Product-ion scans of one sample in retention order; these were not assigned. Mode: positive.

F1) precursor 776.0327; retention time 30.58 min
	146.985[186]
	162.090[174]
	184.135[963]
	185.097[173]
	355.076[274]
	426.796[172]
	468.202[166]
	468.925[136]
	470.387[191]
	471.660[299]
	502.740[153]
	513.995[175]
	514.545[142]
	517.984[371]
	541.158[227]
	566.730[196]
	568.242[133]
	598.629[184]
	599.662[132]
	600.614[208]
	615.384[146]
	652.498[301]
	653.631[199]
	654.582[999]
	655.238[231]
	655.686[705]
	719.033[291]
	734.595[148]

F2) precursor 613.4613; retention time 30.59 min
	69.094[34]
	81.069[55]
	83.079[30]
	95.071[69]
	97.102[45]
	109.109[40]
	111.133[36]
	132.969[30]
	315.185[38]
	335.314[70]
	389.222[39]
	390.225[94]
	391.183[57]
	445.254[94]
	446.215[411]
	447.332[672]
	485.212[38]
	501.392[150]
	502.400[536]
	503.350[844]
	503.849[40]
	541.438[114]
	558.376[231]
	559.483[999]
	580.473[76]

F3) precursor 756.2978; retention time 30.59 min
	86.108[35]
	184.115[999]
	185.041[69]
	186.057[45]
	223.037[128]
	239.142[41]
	279.065[34]
	337.298[236]
	420.308[64]
	571.681[32]

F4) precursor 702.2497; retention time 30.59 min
	73.016[125]
	149.036[187]
	167.039[239]
	184.076[999]
	185.085[277]
	221.090[321]
	222.136[192]
	223.075[240]
	225.060[331]
	225.959[184]
	227.010[454]
	227.878[161]
	228.931[98]
	239.050[329]
	240.083[247]
	241.185[537]
	242.048[182]
	295.159[129]
	296.057[93]
	297.144[256]
	298.066[128]
	299.003[161]
	300.040[140]
	301.033[364]
	302.010[113]
	371.119[281]
	372.086[124]
	373.124[119]

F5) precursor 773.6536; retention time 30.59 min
	86.057[74]
	146.966[116]
	184.114[999]
	185.031[150]
	314.384[90]
	315.322[193]
	511.001[34]
	570.571[77]
	592.619[202]
	716.552[115]

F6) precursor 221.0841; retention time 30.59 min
	44.931[40]
	56.986[47]
	73.044[209]
	74.012[35]
	74.946[90]
	90.977[198]
	92.069[41]
	93.001[84]
	95.011[49]
	109.105[32]
	121.088[42]
	135.059[32]
	148.990[999]
	163.063[38]
	176.972[45]
	208.959[106]

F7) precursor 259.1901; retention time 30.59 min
	54.977[503]
	57.050[463]
	58.002[265]
	58.958[336]
	68.987[384]
	71.006[178]
	81.117[282]
	96.953[180]
	98.986[585]
	101.023[654]
	107.009[175]
	109.091[271]
	111.020[494]
	123.070[753]
	129.051[999]
	133.169[199]
	146.999[556]
	149.109[226]
	159.136[392]
	171.103[344]
	175.137[431]
	189.078[191]
	196.901[186]
	201.086[195]
	203.192[478]
	217.066[292]
	230.893[352]
	241.110[500]

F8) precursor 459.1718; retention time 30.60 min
	72.937[158]
	91.048[240]
	108.989[80]
	148.997[380]
	150.042[285]
	159.074[761]
	167.040[485]
	168.042[251]
	204.888[81]
	221.160[280]
	222.044[341]
	225.079[703]
	225.957[646]
	227.127[93]
	228.023[97]
	239.107[454]
	240.139[461]
	283.049[101]
	286.037[77]
	295.277[87]
	296.091[120]
	298.957[422]
	299.682[105]
	300.063[483]
	331.903[107]
	370.150[243]
	383.336[999]
	442.144[77]

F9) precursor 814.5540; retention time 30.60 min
	183.979[999]

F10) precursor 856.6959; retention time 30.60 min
	86.032[80]
	125.059[40]
	146.974[41]
	184.075[999]
	185.002[93]
	186.028[63]
	651.461[53]
	673.569[277]
	674.031[41]
	797.492[157]

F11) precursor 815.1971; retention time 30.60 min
	86.041[41]
	184.181[999]
	185.055[282]
	186.053[100]

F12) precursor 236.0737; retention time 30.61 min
	55.952[133]
	56.938[368]
	58.017[135]
	58.976[68]
	76.992[120]
	94.998[518]
	102.111[116]
	104.066[150]
	105.018[105]
	107.003[42]
	113.155[38]
	133.055[47]
	135.007[35]
	140.962[685]
	147.897[42]
	159.073[66]
	171.119[50]
	176.031[60]
	179.130[164]
	180.125[458]
	217.745[50]
	219.014[999]

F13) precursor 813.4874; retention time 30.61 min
	87.107[200]
	104.858[75]
	183.896[999]

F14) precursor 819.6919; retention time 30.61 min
	86.050[74]
	124.946[35]
	184.104[999]
	185.076[223]
	638.650[237]
	762.628[179]

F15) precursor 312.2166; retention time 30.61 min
	56.930[647]
	73.001[243]
	73.893[77]
	84.015[90]
	88.070[115]
	88.991[69]
	90.977[233]
	91.988[81]
	109.009[82]
	111.093[83]
	121.141[105]
	147.075[126]
	151.187[90]
	153.076[74]
	161.103[77]
	165.082[90]
	175.183[78]
	221.046[553]
	222.071[999]
	224.959[274]
	226.046[537]
	228.027[75]
	239.082[446]
	240.035[943]
	249.218[384]
	266.086[68]
	267.157[194]
	277.184[95]

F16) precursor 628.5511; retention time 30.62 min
	81.014[32]
	95.088[52]
	264.239[999]
	341.354[41]
	342.370[67]
	383.372[61]
	411.372[174]
	439.364[163]

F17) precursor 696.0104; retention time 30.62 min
	374.228[70]
	400.854[87]
	401.793[169]
	410.000[114]
	425.465[117]
	426.747[77]
	427.475[122]
	427.835[348]
	441.711[136]
	442.501[172]
	468.695[148]
	469.533[134]
	469.978[468]
	484.910[237]
	486.141[77]
	498.881[148]
	511.899[233]
	512.246[165]
	513.047[70]
	525.751[102]
	526.053[127]
	526.965[543]
	552.847[201]
	554.003[999]
	559.017[102]
	585.958[322]
	632.122[86]
	636.022[323]

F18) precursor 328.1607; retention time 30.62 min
	56.983[147]
	69.055[49]
	70.995[31]
	73.097[80]
	85.071[32]
	88.068[42]
	90.984[94]
	98.977[163]
	154.154[46]
	221.089[765]
	225.036[295]
	226.935[57]
	233.134[46]
	234.107[104]
	239.029[999]
	252.112[37]

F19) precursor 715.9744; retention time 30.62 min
	356.766[419]
	383.699[114]
	384.739[876]
	399.783[266]
	400.748[175]
	425.837[126]
	426.793[999]
	441.898[389]
	442.791[67]
	467.774[100]
	468.840[790]
	472.774[94]
	483.907[328]
	484.891[88]
	494.918[68]
	495.929[83]
	510.900[968]
	514.892[453]
	521.734[116]
	536.712[68]
	538.016[97]
	542.876[398]
	563.841[82]
	564.182[70]
	564.802[229]
	578.992[543]
	591.913[281]
	605.992[455]

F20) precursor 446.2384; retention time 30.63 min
	56.994[58]
	72.986[161]
	74.034[39]
	91.085[130]
	92.033[48]
	99.027[999]
	149.075[67]
	150.012[36]
	167.023[92]
	168.096[42]
	185.159[47]
	186.034[43]
	203.137[139]
	204.063[130]
	205.193[59]
	269.157[74]
	277.072[51]
	278.009[63]
	326.148[38]
	333.268[46]
	334.096[177]
	341.952[107]
	357.081[36]
	358.955[127]
	359.877[470]
	360.340[71]
	390.299[290]
	430.091[44]

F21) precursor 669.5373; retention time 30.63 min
	501.443[141]
	557.056[33]
	557.493[999]
	613.580[505]

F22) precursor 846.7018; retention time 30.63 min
	86.078[104]
	184.040[999]
	280.218[87]
	316.246[98]
	368.398[47]
	422.401[74]
	648.763[355]
	663.697[111]
	666.731[400]
	684.672[157]
	787.562[246]

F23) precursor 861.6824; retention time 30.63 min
	86.081[85]
	146.914[65]
	184.087[92]
	678.598[999]
	679.210[51]
	802.720[474]

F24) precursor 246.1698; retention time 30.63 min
	54.962[87]
	57.920[30]
	68.999[539]
	73.090[103]
	84.051[39]
	97.068[93]
	100.120[36]
	111.008[47]
	113.904[49]
	115.045[999]
	124.890[31]
	129.123[34]
	131.985[53]
	161.900[221]
	163.983[40]
	216.000[38]
	218.043[131]
	236.078[41]

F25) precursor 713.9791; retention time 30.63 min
	354.723[341]
	382.799[950]
	397.735[289]
	398.745[368]
	424.875[999]
	439.720[250]
	440.146[243]
	466.803[744]
	467.207[131]
	470.862[92]
	481.793[362]
	482.199[118]
	482.898[101]
	493.921[121]
	508.922[872]
	509.602[107]
	512.899[413]
	520.773[100]
	525.066[104]
	534.692[89]
	535.015[133]
	535.883[115]
	540.914[538]
	562.023[127]
	563.051[139]
	576.984[698]
	590.024[192]
	603.954[552]

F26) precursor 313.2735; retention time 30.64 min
	54.988[812]
	57.042[135]
	70.992[39]
	78.975[45]
	81.049[503]
	83.053[39]
	85.100[36]
	91.097[845]
	92.046[532]
	98.933[126]
	148.991[407]
	149.970[288]
	152.965[30]
	225.015[999]
	225.980[62]

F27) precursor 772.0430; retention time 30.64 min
	86.073[38]
	148.999[85]
	167.010[103]
	184.103[999]
	221.092[180]
	224.972[177]
	239.047[355]
	294.187[36]
	294.762[45]
	295.154[114]
	298.800[55]
	299.151[99]
	312.999[51]
	355.124[37]
	368.902[54]
	369.350[46]
	380.663[52]
	396.658[39]
	422.762[70]
	464.732[141]
	491.465[56]
	506.995[95]
	510.770[54]
	520.006[39]
	538.862[129]
	548.966[44]
	575.164[36]
	712.055[46]

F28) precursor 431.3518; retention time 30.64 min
	56.915[162]
	69.054[149]
	71.010[199]
	72.952[353]
	90.950[181]
	93.038[117]
	95.087[147]
	96.994[120]
	111.137[111]
	122.950[121]
	148.808[111]
	149.177[100]
	151.038[200]
	165.077[345]
	167.038[835]
	177.015[124]
	178.897[167]
	181.090[138]
	193.132[164]
	207.165[374]
	221.201[106]
	319.198[137]
	344.783[137]
	345.188[112]
	359.173[170]
	360.233[222]
	361.046[999]
	375.146[246]

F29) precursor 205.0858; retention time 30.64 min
	45.001[97]
	55.017[144]
	57.021[207]
	58.079[156]
	80.926[122]
	106.132[76]
	114.837[282]
	117.139[77]
	118.090[79]
	119.109[543]
	122.075[130]
	123.077[240]
	123.993[270]
	125.102[80]
	127.997[154]
	132.933[774]
	134.999[197]
	144.132[88]
	145.887[108]
	147.878[99]
	149.046[172]
	150.055[531]
	159.981[457]
	163.968[500]
	164.971[404]
	165.866[107]
	177.979[999]
	188.015[382]

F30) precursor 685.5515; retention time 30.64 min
	73.039[47]
	81.113[62]
	82.974[31]
	86.085[35]
	91.062[39]
	111.055[37]
	148.982[33]
	184.021[144]
	224.989[116]
	264.150[37]
	272.285[37]
	284.993[33]
	285.897[40]
	299.068[74]
	316.019[49]
	346.987[43]
	355.059[88]
	356.193[84]
	358.950[86]
	359.901[91]
	360.268[35]
	429.128[77]
	430.171[61]
	570.547[999]
	631.705[39]
	649.701[179]
	650.481[35]
	667.743[111]

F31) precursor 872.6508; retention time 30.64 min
	86.100[226]
	104.082[58]
	146.870[150]
	184.030[460]
	264.238[48]
	528.389[95]
	667.749[51]
	689.670[520]
	737.457[41]
	749.492[36]
	767.582[42]
	777.615[31]
	804.583[51]
	813.676[999]

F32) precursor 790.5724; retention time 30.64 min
	86.095[51]
	184.184[999]
	185.073[361]
	186.048[243]

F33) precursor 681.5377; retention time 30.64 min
	72.962[57]
	149.044[85]
	167.158[89]
	221.101[108]
	225.070[132]
	239.019[174]
	280.977[33]
	295.130[79]
	299.086[121]
	354.413[32]
	369.074[48]
	471.414[53]
	495.259[92]
	496.250[354]
	513.378[73]
	551.348[118]
	552.325[420]
	552.752[91]
	569.428[526]
	607.540[67]
	608.457[541]
	625.504[999]
	626.178[56]
	663.556[76]
	664.541[303]

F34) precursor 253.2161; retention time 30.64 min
	56.978[450]
	69.003[216]
	71.095[203]
	80.907[269]
	83.045[95]
	95.043[320]
	96.997[347]
	99.025[768]
	109.130[169]
	119.152[112]
	121.085[87]
	123.043[349]
	133.040[110]
	134.874[94]
	137.120[138]
	140.966[634]
	147.071[97]
	151.079[114]
	154.985[161]
	169.100[116]
	177.082[88]
	179.168[287]
	197.119[999]
	210.967[90]
	225.212[208]
	228.869[108]
	234.978[95]
	236.183[107]

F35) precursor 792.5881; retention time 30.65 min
	183.974[999]
	185.056[108]
	186.099[120]
	187.040[43]

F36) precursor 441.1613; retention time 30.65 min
	57.028[55]
	66.993[51]
	69.051[57]
	70.940[41]
	83.113[90]
	85.001[33]
	95.075[106]
	99.015[999]
	109.140[89]
	121.124[36]
	123.113[86]
	149.050[43]
	153.072[38]
	159.073[125]
	180.920[93]
	201.980[33]
	265.161[73]
	315.054[57]
	328.972[36]
	352.029[221]
	356.737[111]
	357.162[33]
	358.805[54]
	381.167[135]
	384.316[38]
	385.182[114]
	412.199[35]

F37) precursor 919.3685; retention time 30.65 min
	86.118[34]
	133.022[51]
	184.069[368]
	184.991[110]
	342.364[999]
	343.100[43]
	902.427[154]

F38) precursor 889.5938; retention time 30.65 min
	86.083[92]
	184.155[106]
	255.983[33]
	257.909[45]
	422.316[85]
	546.351[70]
	605.417[999]
	607.479[31]
	619.369[79]
	629.602[40]
	633.452[390]
	642.608[32]
	784.661[41]
	843.550[47]
	861.617[86]

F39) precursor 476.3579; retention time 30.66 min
	73.026[112]
	91.060[78]
	149.043[483]
	167.063[419]
	220.744[49]
	221.102[670]
	223.007[62]
	225.048[877]
	227.019[148]
	239.069[999]
	281.029[159]
	284.950[38]
	295.099[751]
	299.015[786]
	313.069[136]
	355.103[132]
	369.128[746]
	381.221[161]

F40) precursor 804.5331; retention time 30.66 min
	86.019[125]
	146.889[130]
	184.118[999]
	185.084[67]
	186.034[30]
	495.331[33]
	551.411[37]
	599.558[62]
	607.570[30]
	621.546[641]
	745.464[184]

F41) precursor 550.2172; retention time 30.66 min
	149.164[75]
	167.027[77]
	221.098[122]
	222.107[119]
	222.991[124]
	225.064[63]
	226.195[82]
	226.951[70]
	239.097[211]
	240.061[160]
	241.112[101]
	242.027[60]
	297.062[59]
	299.904[49]
	300.236[63]
	300.965[72]
	356.108[81]
	357.083[100]
	371.140[54]
	372.089[112]
	383.941[46]
	384.654[999]
	426.869[462]
	441.148[79]
	468.655[127]
	469.042[156]
	497.227[217]
	511.012[111]

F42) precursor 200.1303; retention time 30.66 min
	44.946[336]
	54.903[483]
	55.944[305]
	56.927[647]
	58.024[279]
	69.026[999]
	69.991[747]
	71.082[231]
	80.984[223]
	83.067[299]
	85.087[209]
	88.122[293]
	102.097[256]
	111.100[389]
	112.068[490]
	113.032[184]
	114.894[189]
	123.123[199]
	126.167[626]
	127.127[178]
	143.075[437]
	144.012[344]
	154.184[558]
	154.991[304]
	156.097[275]
	164.831[220]
	172.009[369]
	185.127[353]

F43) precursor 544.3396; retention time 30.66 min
	104.116[410]
	123.075[35]
	183.998[999]
	355.284[68]
	485.275[72]
	526.235[73]

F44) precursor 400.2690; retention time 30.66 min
	54.967[425]
	57.077[999]
	58.035[335]
	71.059[365]
	83.097[437]
	83.985[204]
	85.065[299]
	88.089[613]
	101.051[462]
	109.120[237]
	111.082[435]
	112.013[259]
	129.045[230]
	130.167[243]
	147.024[224]
	149.124[161]
	155.158[172]
	165.193[236]
	199.113[490]
	200.001[440]
	221.083[422]
	239.015[292]
	249.096[978]
	267.058[498]
	277.002[351]
	277.342[450]
	295.207[317]
	382.469[161]

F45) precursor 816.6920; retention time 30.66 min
	86.081[50]
	184.068[999]
	185.015[161]
	186.048[107]

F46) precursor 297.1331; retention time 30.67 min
	54.974[150]
	68.960[94]
	71.070[79]
	74.970[100]
	79.027[42]
	81.054[98]
	83.064[110]
	85.116[45]
	91.964[40]
	93.001[99]
	95.059[75]
	97.011[60]
	111.071[82]
	121.138[68]
	123.043[45]
	133.082[65]
	135.119[38]
	139.092[56]
	153.147[46]
	198.956[49]
	224.999[350]
	226.086[155]
	226.977[999]
	229.082[141]
	241.084[43]
	279.140[57]
	281.039[134]
	282.964[234]

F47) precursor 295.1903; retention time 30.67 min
	56.969[59]
	73.037[212]
	91.027[214]
	224.989[999]
	227.001[158]

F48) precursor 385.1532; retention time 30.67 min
	72.983[229]
	90.980[196]
	121.000[41]
	149.086[328]
	151.034[95]
	167.007[104]
	167.916[49]
	168.988[115]
	221.116[254]
	222.087[116]
	223.092[361]
	225.081[596]
	225.914[302]
	226.978[999]
	228.927[105]
	239.104[333]
	240.050[118]
	241.060[433]
	275.264[60]
	281.052[47]
	282.855[80]
	297.045[84]
	298.030[176]
	299.134[131]
	300.992[257]
	315.317[86]
	331.007[122]
	369.094[41]

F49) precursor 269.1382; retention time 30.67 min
	55.001[385]
	55.942[133]
	57.073[473]
	67.905[65]
	71.043[309]
	84.977[80]
	87.970[107]
	95.126[127]
	98.012[44]
	99.039[999]
	99.995[454]
	106.993[39]
	109.125[154]
	122.987[63]
	126.051[80]
	139.007[53]
	158.013[412]
	163.118[38]
	168.933[76]
	184.065[58]
	196.247[70]
	210.087[109]
	213.985[79]
	224.081[101]
	228.181[78]
	242.122[93]
	252.125[49]
	253.161[41]

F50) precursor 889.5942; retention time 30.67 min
	104.087[131]
	184.012[722]
	259.024[60]
	348.383[62]
	547.359[216]
	575.281[40]
	605.343[170]
	606.006[61]
	606.410[999]
	620.363[39]
	634.448[189]
	844.727[80]
	862.540[67]

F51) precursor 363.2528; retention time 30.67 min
	57.003[347]
	81.085[31]
	148.991[999]
	250.989[134]
	306.893[33]

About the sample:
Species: Homo sapiens
Instrument: Orbitrap Eclipse
Study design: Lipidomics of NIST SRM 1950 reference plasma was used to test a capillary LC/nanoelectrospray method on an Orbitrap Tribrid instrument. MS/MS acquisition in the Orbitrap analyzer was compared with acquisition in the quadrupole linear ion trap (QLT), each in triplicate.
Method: MS/MS in quadrupole linear ion trap
Material: plasma (NIST SRM 1950 reference material)
Project: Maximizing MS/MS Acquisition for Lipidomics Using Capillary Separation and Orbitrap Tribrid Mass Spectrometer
